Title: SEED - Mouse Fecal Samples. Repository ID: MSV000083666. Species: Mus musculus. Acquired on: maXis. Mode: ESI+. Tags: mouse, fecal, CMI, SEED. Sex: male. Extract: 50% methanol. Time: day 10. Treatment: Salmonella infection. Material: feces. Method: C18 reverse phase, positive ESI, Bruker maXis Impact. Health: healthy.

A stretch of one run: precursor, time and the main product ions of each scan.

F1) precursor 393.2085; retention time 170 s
1. 84.0807	63
2. 86.0948	109
3. 110.0599	65
4. 120.0795	75
5. 121.0645	79
6. 129.1019	164
7. 132.1016	75
8. 156.0774	122
9. 159.0921	79
10. 166.0867	96
11. 173.1244	74
12. 174.1285	75
13. 280.0824	65
14. 393.2093	999

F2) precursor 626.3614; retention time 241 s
1. 343.1627	65
2. 344.1712	44
3. 466.2340	315
4. 467.2388	208
5. 468.2455	119
6. 469.2481	55
7. 478.9916	59
8. 540.0023	36
9. 541.0077	115
10. 591.3217	120
11. 592.3196	60
12. 622.0286	35
13. 623.0308	999
14. 624.0309	284

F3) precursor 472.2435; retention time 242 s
1. 110.0703	110
2. 120.0813	47
3. 124.0743	50
4. 156.0761	104
5. 157.0762	48
6. 168.0632	55
7. 180.1016	999
8. 181.1024	115
9. 187.1061	61
10. 197.1278	74
11. 303.1688	77
12. 347.1585	144
13. 469.3062	83
14. 470.3225	80

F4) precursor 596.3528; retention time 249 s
1. 166.0862	61
2. 273.0741	42
3. 343.1646	299
4. 344.1723	718
5. 345.1803	752
6. 346.1812	188
7. 468.2494	117
8. 469.2547	144
9. 470.2650	999
10. 471.2695	290
11. 472.2728	47
12. 593.3314	244
13. 594.3417	132
14. 596.3491	221

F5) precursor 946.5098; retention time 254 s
1. 141.0170	192
2. 163.0595	245
3. 177.0383	112
4. 245.1881	139
5. 403.3359	131
6. 409.3438	119
7. 421.3466	913
8. 422.3487	332
9. 423.3592	137
10. 439.3564	999
11. 440.3620	297
12. 457.3665	235
13. 571.4017	106
14. 597.3817	120

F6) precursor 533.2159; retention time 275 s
1. 142.9381	999
2. 341.2449	88
3. 397.3136	86
4. 413.2604	119
5. 415.3189	223
6. 416.3220	69
7. 417.2393	191
8. 429.2249	59
9. 435.2487	58
10. 447.2424	134
11. 465.2519	59
12. 530.3411	67
13. 531.3389	68
14. 533.2117	183

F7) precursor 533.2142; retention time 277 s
1. 116.0701	39
2. 142.9382	999
3. 143.9388	46
4. 144.9330	52
5. 162.0555	46
6. 305.1301	42
7. 413.2681	49
8. 415.1712	38
9. 415.3245	38
10. 417.2353	79
11. 435.2477	46
12. 499.2544	41
13. 531.3253	54
14. 533.2150	284

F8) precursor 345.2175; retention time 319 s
1. 146.0590	417
2. 147.0542	264
3. 160.0660	120
4. 161.0693	102
5. 162.0556	163
6. 172.0376	99
7. 184.0748	119
8. 185.0758	107
9. 206.0685	151
10. 219.0739	187
11. 284.2017	383
12. 285.1964	999
13. 286.1998	208
14. 345.2165	292

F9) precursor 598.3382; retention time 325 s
1. 144.0444	25
2. 146.0592	109
3. 162.0543	999
4. 163.0571	96
5. 190.0494	410
6. 191.0528	59
7. 208.0595	552
8. 209.0621	73
9. 337.2555	20
10. 355.2619	80

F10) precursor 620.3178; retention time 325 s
1. 230.0416	350
2. 289.9425	68
3. 331.9517	115
4. 351.9615	77
5. 393.9693	200
6. 413.9792	107
7. 415.9705	121
8. 455.9872	176
9. 475.9954	181
10. 477.9904	311
11. 540.0067	999
12. 541.0084	111
13. 558.0163	331
14. 620.3203	242

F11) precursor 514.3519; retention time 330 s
1. 484.3399	38
2. 485.3432	13
3. 496.3424	15
4. 512.3366	295
5. 514.3524	999

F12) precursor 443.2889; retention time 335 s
1. 114.0645	61
2. 123.0788	39
3. 128.9566	45
4. 133.1003	44
5. 143.0848	42
6. 149.1347	47
7. 153.0994	41
8. 159.1163	101
9. 163.1472	47
10. 175.1500	71
11. 215.1800	42
12. 235.1048	49
13. 425.2774	59
14. 443.2857	999
